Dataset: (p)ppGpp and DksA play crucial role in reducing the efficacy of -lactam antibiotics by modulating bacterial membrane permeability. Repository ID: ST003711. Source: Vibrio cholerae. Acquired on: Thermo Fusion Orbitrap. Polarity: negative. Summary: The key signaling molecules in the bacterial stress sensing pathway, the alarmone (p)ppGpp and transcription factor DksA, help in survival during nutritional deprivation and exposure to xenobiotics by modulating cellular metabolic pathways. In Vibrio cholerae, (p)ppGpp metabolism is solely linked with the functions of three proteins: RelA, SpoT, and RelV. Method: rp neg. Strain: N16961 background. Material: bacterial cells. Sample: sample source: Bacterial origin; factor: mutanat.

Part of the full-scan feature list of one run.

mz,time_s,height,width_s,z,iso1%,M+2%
231.9436,106,5.1e3,46,-,-,-
185.9938,106,4.9e3,9,-,-,-
141.0556,106,4.9e3,76,-,-,-
173.0058,106,4.8e3,28,-,-,-
174.8871,106,4.2e3,34,-,-,-
236.9266,108,1.2e4,92,-,-,-
91.0117,108,1.1e4,117,-,-,-
266.8508,108,3.5e3,19,-,-,-
243.0988,109,3.1e4,19,-,-,-
288.1203,109,1.4e4,14,-,-,-
184.9160,109,8.9e3,48,-,-,-
102.9334,109,7.9e3,90,-,-,-
231.0987,109,6.8e3,12,-,-,-
687.1073,109,4.6e3,30,-,-,-
160.0614,111,1.9e4,11,-,-,-
203.9366,111,1.1e4,106,-,-,-
201.8020,111,7.2e3,32,-,-,-
286.9084,111,5.9e3,85,-,-,-
372.0704,111,3.7e3,12,-,-,-
186.9340,111,3.7e3,44,-,-,-
326.9611,111,3.0e3,14,-,-,-
277.9368,113,1.9e4,11,-,-,-
250.9787,113,1.5e4,11,-,-,-
161.0091,113,1.4e4,11,-,-,-
335.8566,113,1.0e4,9,-,-,-
355.9143,113,7.6e3,7,-,-,-
276.9784,113,7.6e3,9,-,-,-
204.9730,113,4.9e3,7,-,-,-
437.8314,113,4.3e3,39,-,-,-
257.9191,113,2.7e3,9,-,-,-
305.9318,115,3.2e4,11,-,-,-
172.9622,115,1.8e4,11,-,-,-
275.8453,115,1.6e4,9,-,-,-
277.8423,115,1.5e4,9,-,-,-
296.9148,115,1.4e4,7,-,-,-
134.8660,115,1.4e4,122,-,-,-
327.9137,115,1.4e4,9,-,-,-
252.9968,115,9.8e3,9,-,-,-
272.9595,115,9.8e3,19,-,-,-
244.9617,115,9.7e3,11,-,-,-
285.8741,115,9.3e3,9,-,-,-
248.9834,115,8.7e3,11,-,-,-
395.9012,115,7.8e3,7,-,-,-
287.8713,115,6.0e3,9,-,-,-
322.9218,115,4.3e3,9,-,-,-
340.9481,115,4.2e3,7,-,-,-
159.8867,115,3.9e3,39,-,-,-
254.9213,115,3.5e3,9,-,-,-
215.8867,115,2.5e3,14,-,-,-
198.9364,116,1.2e4,150,-,-,-
337.8538,116,8.2e3,11,-,-,-
214.9286,116,6.3e3,7,-,-,-
169.8336,116,6.0e3,34,-,-,-
246.8645,116,5.8e3,69,-,-,-
218.8762,116,5.7e3,21,-,-,-
133.0505,116,5.3e3,7,-,-,-
159.0298,116,4.9e3,19,-,-,-
301.9373,116,4.5e3,7,-,-,-
212.8847,116,4.2e3,28,-,-,-
228.9841,116,3.8e3,9,-,-,-
112.0038,116,3.8e3,14,-,-,-
399.0464,116,3.7e3,16,-,-,-
248.0777,116,2.8e3,11,-,-,-
245.8949,118,2.7e4,34,-,-,-
219.9313,118,6.4e3,152,-,-,-
237.9078,118,6.0e3,161,-,-,-
488.8288,118,5.9e3,39,-,-,-
247.8926,118,4.1e3,25,-,-,-
322.8870,118,3.7e3,12,-,-,-
220.8451,118,3.4e3,25,-,-,-
215.8803,118,3.0e3,23,-,-,-
132.8677,120,3.4e4,67,-,-,-
257.9137,120,3.1e4,173,-,-,-
199.8050,120,2.1e4,37,-,-,-
356.8307,120,1.0e4,74,-,-,-
201.9062,120,9.4e3,74,-,-,-
119.9074,120,7.0e3,96,-,-,-
182.9193,120,6.9e3,71,-,-,-
215.1038,120,6.3e3,16,-,-,-
146.9312,120,4.8e3,103,-,-,-
367.9066,120,4.8e3,18,-,-,-
330.8993,120,4.7e3,30,-,-,-
292.8701,120,4.3e3,64,-,-,-
247.8850,120,4.3e3,18,-,-,-
146.9340,120,4.3e3,115,-,-,-
130.9440,120,4.0e3,39,-,-,-
232.9148,120,3.0e3,12,-,-,-
353.8962,122,1.7e4,154,-,-,-
137.0355,122,1.4e4,14,-,-,-
101.9408,122,9.2e3,96,-,-,-
209.9268,122,3.8e3,42,-,-,-
243.9562,122,3.4e3,19,-,-,-
297.8618,122,3.3e3,27,-,-,-
228.9635,122,3.1e3,19,-,-,-
236.9296,123,2.3e4,173,-,-,-
275.9188,123,1.3e4,152,-,-,-
188.0564,123,1.1e4,12,-,-,-
267.9995,123,7.8e3,9,-,-,-
190.8883,123,4.8e3,57,-,-,-
188.8614,123,4.2e3,21,-,-,-
